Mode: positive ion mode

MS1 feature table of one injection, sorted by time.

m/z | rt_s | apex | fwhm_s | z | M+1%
491.241 | 814 | 4.3e1 | 6 | 1 | 31
291.597 | 814 | 3.6e1 | 9 | 2 | 53
511.690 | 814 | 3.0e1 | 12 | - | -
713.134 | 814 | 2.3e1 | 9 | - | -
780.259 | 814 | 1.8e1 | 5 | - | -
780.738 | 814 | 1.2e1 | 5 | - | -
947.440 | 814 | 3.6e1 | 9 | - | -
241.872 | 814 | 1.3e1 | 4 | - | -
893.397 | 815 | 2.5e1 | 4 | - | -
641.064 | 815 | 2.1e1 | 8 | - | -
1020.364 | 815 | 1.5e1 | 5 | - | -
918.443 | 815 | 2.4e1 | 3 | - | -
1021.361 | 816 | 6.7e1 | 6 | 1 | 55
511.190 | 816 | 6.5e1 | 14 | - | -
313.249 | 816 | 4.8e1 | 7 | - | -
988.422 | 816 | 3.9e1 | 5 | - | -
115.967 | 816 | 2.8e1 | 28 | - | -
300.959 | 816 | 2.3e1 | 4 | - | -
270.583 | 816 | 2.6e1 | 10 | - | -
948.444 | 816 | 2.1e1 | 7 | - | -
973.371 | 816 | 1.7e1 | 4 | - | -
537.152 | 817 | 6.4e1 | 13 | 1 | 49
304.959 | 817 | 4.0e1 | 11 | - | -
291.592 | 817 | 3.1e1 | 5 | - | -
580.162 | 817 | 2.7e1 | 4 | - | -
780.744 | 817 | 1.5e1 | 4 | - | -
1023.353 | 817 | 4.1e1 | 7 | - | -
967.454 | 817 | 3.6e1 | 6 | 1 | 35
241.876 | 817 | 1.4e1 | 4 | - | -
243.881 | 818 | 2.7e1 | 4 | - | -
685.071 | 818 | 2.0e1 | 9 | - | -
918.436 | 818 | 2.0e1 | 4 | - | -
457.209 | 818 | 1.7e1 | 6 | - | -
540.641 | 818 | 1.8e1 | 6 | - | -
101.513 | 819 | 1.2e1 | 13 | - | -
182.957 | 820 | 2.6e1 | 5 | - | -
578.152 | 820 | 4.3e1 | 3 | - | -
291.596 | 821 | 3.1e1 | 5 | - | -
110.021 | 821 | 2.2e1 | 28 | - | -
291.102 | 821 | 1.6e1 | 3 | - | -
277.204 | 821 | 6.7e1 | 4 | - | -
417.214 | 821 | 6.5e1 | 15 | - | -
143.963 | 821 | 5.1e1 | 25 | - | -
223.982 | 821 | 2.3e1 | 5 | - | -
182.961 | 823 | 3.0e1 | 5 | - | -
245.873 | 823 | 1.8e1 | 4 | - | -
608.219 | 823 | 1.4e1 | 3 | - | -
158.961 | 824 | 2.0e1 | 5 | - | -
241.875 | 824 | 1.8e1 | 8 | - | -
545.350 | 824 | 1.4e1 | 9 | - | -
186.976 | 825 | 3.4e1 | 5 | - | -
101.073 | 826 | 2.6e1 | 10 | - | -
435.224 | 826 | 2.0e1 | 4 | - | -
142.990 | 826 | 1.3e1 | 6 | - | -
165.989 | 826 | 2.0e1 | 9 | - | -
113.017 | 827 | 3.2e1 | 5 | - | -
418.212 | 827 | 1.4e1 | 6 | - | -
112.521 | 828 | 3.1e1 | 23 | - | -
140.997 | 828 | 4.2e1 | 18 | - | -
539.159 | 828 | 3.9e1 | 4 | - | -
115.969 | 828 | 2.4e1 | 6 | - | -
110.019 | 828 | 1.5e1 | 6 | - | -
484.237 | 828 | 1.1e1 | 3 | - | -
113.969 | 829 | 1.8e1 | 8 | - | -
417.209 | 830 | 5.3e1 | 3 | - | -
256.907 | 830 | 1.3e1 | 6 | - | -
284.893 | 831 | 1.6e1 | 8 | - | -
341.246 | 831 | 1.5e1 | 5 | - | -
100.017 | 832 | 1.7e1 | 13 | - | -
113.967 | 832 | 1.7e1 | 5 | - | -
101.013 | 832 | 1.6e1 | 7 | - | -
138.983 | 832 | 1.3e1 | 7 | - | -
182.961 | 833 | 2.9e1 | 7 | - | -
156.988 | 834 | 1.2e1 | 14 | - | -
112.518 | 834 | 2.9e1 | 5 | - | -
115.970 | 836 | 2.9e1 | 8 | - | -
465.239 | 836 | 2.0e1 | 4 | - | -
571.420 | 836 | 1.9e1 | 5 | - | -
184.983 | 836 | 6.9e1 | 33 | - | -
417.210 | 836 | 4.3e1 | 12 | - | -
355.267 | 836 | 2.3e1 | 5 | - | -
337.254 | 837 | 5.0e1 | 5 | - | -
101.077 | 837 | 1.8e1 | 4 | - | -
491.137 | 838 | 1.4e1 | 6 | - | -
355.260 | 838 | 2.3e1 | 4 | - | -
165.984 | 838 | 2.0e1 | 3 | - | -
113.967 | 838 | 1.2e1 | 8 | - | -
112.521 | 839 | 3.7e1 | 29 | - | -
337.259 | 839 | 3.4e1 | 3 | - | -
311.242 | 839 | 2.9e1 | 5 | - | -
186.976 | 839 | 2.8e1 | 6 | - | -
111.523 | 840 | 5.4e1 | 73 | - | -
158.958 | 840 | 1.8e1 | 6 | - | -
115.966 | 840 | 3.0e1 | 7 | - | -
241.880 | 840 | 2.1e1 | 6 | - | -
142.990 | 841 | 2.3e1 | 8 | - | -
144.988 | 841 | 1.2e1 | 8 | - | -
143.962 | 841 | 6.4e1 | 54 | - | -
113.019 | 841 | 3.4e1 | 24 | - | -
145.960 | 841 | 2.4e1 | 5 | - | -
140.996 | 842 | 4.2e1 | 3 | - | -
457.206 | 842 | 1.7e1 | 4 | - | -
154.970 | 843 | 1.4e1 | 3 | - | -
485.079 | 843 | 3.3e1 | 4 | - | -
140.994 | 844 | 4.1e1 | 6 | - | -
571.428 | 844 | 1.3e1 | 6 | - | -
184.986 | 844 | 6.3e1 | 12 | - | -
337.254 | 845 | 5.2e1 | 5 | - | -
487.326 | 845 | 1.5e1 | 4 | - | -
117.963 | 845 | 1.3e1 | 8 | - | -
355.259 | 845 | 5.3e1 | 3 | - | -
245.217 | 846 | 1.9e1 | 3 | - | -
452.354 | 847 | 4.2e1 | 4 | - | -
182.961 | 848 | 3.1e1 | 4 | - | -
375.279 | 848 | 2.7e1 | 4 | - | -
223.161 | 848 | 1.9e1 | 6 | - | -
715.228 | 848 | 1.8e1 | 5 | - | -
635.298 | 848 | 1.3e1 | 4 | - | -
333.129 | 848 | 6.1e1 | 4 | - | -
610.318 | 848 | 2.9e1 | 4 | - | -
195.133 | 848 | 1.8e1 | 4 | - | -
109.102 | 848 | 1.7e1 | 5 | - | -
487.311 | 848 | 1.3e1 | 4 | - | -
550.492 | 848 | 1.2e1 | 5 | - | -
261.214 | 849 | 5.1e1 | 4 | - | -
311.246 | 849 | 2.0e1 | 3 | - | -
457.191 | 850 | 1.5e1 | 7 | - | -
639.104 | 850 | 1.4e1 | 5 | - | -
550.384 | 852 | 2.6e1 | 6 | - | -
385.166 | 852 | 2.2e1 | 3 | - | -
165.986 | 852 | 1.9e1 | 4 | - | -
101.509 | 852 | 1.3e1 | 4 | - | -
713.423 | 852 | 1.2e1 | 6 | - | -
711.415 | 852 | 6.6e1 | 6 | - | -
497.276 | 852 | 3.9e1 | 4 | - | -
140.996 | 852 | 3.4e1 | 6 | - | -
117.965 | 852 | 1.1e1 | 6 | - | -
813.319 | 853 | 1.3e1 | 3 | - | -
110.020 | 853 | 1.5e1 | 10 | - | -
533.375 | 853 | 1.4e1 | 5 | - | -
815.313 | 853 | 1.3e1 | 3 | - | -
141.985 | 854 | 4.5e1 | 6 | - | -
142.993 | 854 | 1.4e1 | 6 | - | -
549.374 | 855 | 5.5e1 | 7 | - | -
384.174 | 855 | 3.7e1 | 5 | - | -
417.223 | 855 | 2.2e1 | 3 | - | -
539.161 | 855 | 3.7e1 | 3 | - | -
113.018 | 855 | 3.5e1 | 27 | 1 | 14
241.877 | 855 | 2.0e1 | 5 | - | -
101.512 | 855 | 1.5e1 | 22 | - | -
101.073 | 856 | 2.6e1 | 7 | - | -
634.577 | 856 | 1.2e1 | 3 | - | -
352.305 | 857 | 4.1e1 | 3 | - | -
312.252 | 857 | 1.6e1 | 5 | - | -
633.371 | 857 | 6.7e1 | 4 | - | -
600.383 | 857 | 2.7e1 | 4 | - | -
115.969 | 857 | 2.6e1 | 13 | - | -
483.241 | 857 | 1.4e1 | 5 | - | -
615.358 | 858 | 2.4e1 | 4 | - | -
618.378 | 858 | 2.1e1 | 4 | - | -
433.215 | 858 | 1.7e1 | 2 | - | -
550.368 | 858 | 1.5e1 | 2 | - | -
243.874 | 858 | 4.6e1 | 5 | - | -
140.996 | 859 | 4.7e1 | 6 | - | -
337.251 | 859 | 3.4e1 | 6 | - | -
616.364 | 859 | 3.2e1 | 4 | - | -
186.980 | 859 | 3.7e1 | 3 | - | -
223.982 | 859 | 2.1e1 | 4 | - | -
417.213 | 859 | 1.8e1 | 4 | - | -
571.430 | 859 | 1.3e1 | 5 | - | -
550.487 | 859 | 1.2e1 | 7 | - | -
594.539 | 859 | 1.2e1 | 7 | - | -
144.989 | 860 | 1.4e1 | 4 | - | -
606.532 | 860 | 1.5e1 | 6 | - | -
290.596 | 861 | 2.0e1 | 6 | - | -
311.238 | 862 | 6.7e1 | 4 | - | -
615.172 | 862 | 1.3e1 | 3 | - | -
256.903 | 862 | 1.2e1 | 6 | - | -
184.982 | 863 | 6.8e1 | 11 | - | -
100.016 | 863 | 1.7e1 | 19 | - | -
613.163 | 863 | 1.6e1 | 8 | - | -
112.518 | 864 | 3.1e1 | 8 | - | -
145.955 | 864 | 2.7e1 | 6 | - | -
271.088 | 864 | 2.8e1 | 4 | - | -
480.427 | 864 | 1.4e1 | 5 | - | -
606.547 | 864 | 1.4e1 | 4 | - | -
484.245 | 865 | 1.1e1 | 3 | - | -
141.981 | 866 | 4.8e1 | 10 | - | -
165.992 | 866 | 1.7e1 | 9 | - | -
355.259 | 866 | 1.7e1 | 5 | - | -
101.512 | 866 | 1.2e1 | 10 | - | -
270.589 | 866 | 2.2e1 | 4 | - | -
492.419 | 867 | 1.2e1 | 4 | - | -
508.429 | 867 | 2.0e1 | 4 | - | -
537.148 | 867 | 1.6e1 | 7 | - | -
449.235 | 868 | 3.1e1 | 5 | - | -
144.981 | 868 | 1.8e1 | 8 | - | -
510.465 | 868 | 1.5e1 | 9 | - | -
352.302 | 868 | 3.2e1 | 6 | - | -
578.136 | 868 | 2.3e1 | 4 | - | -
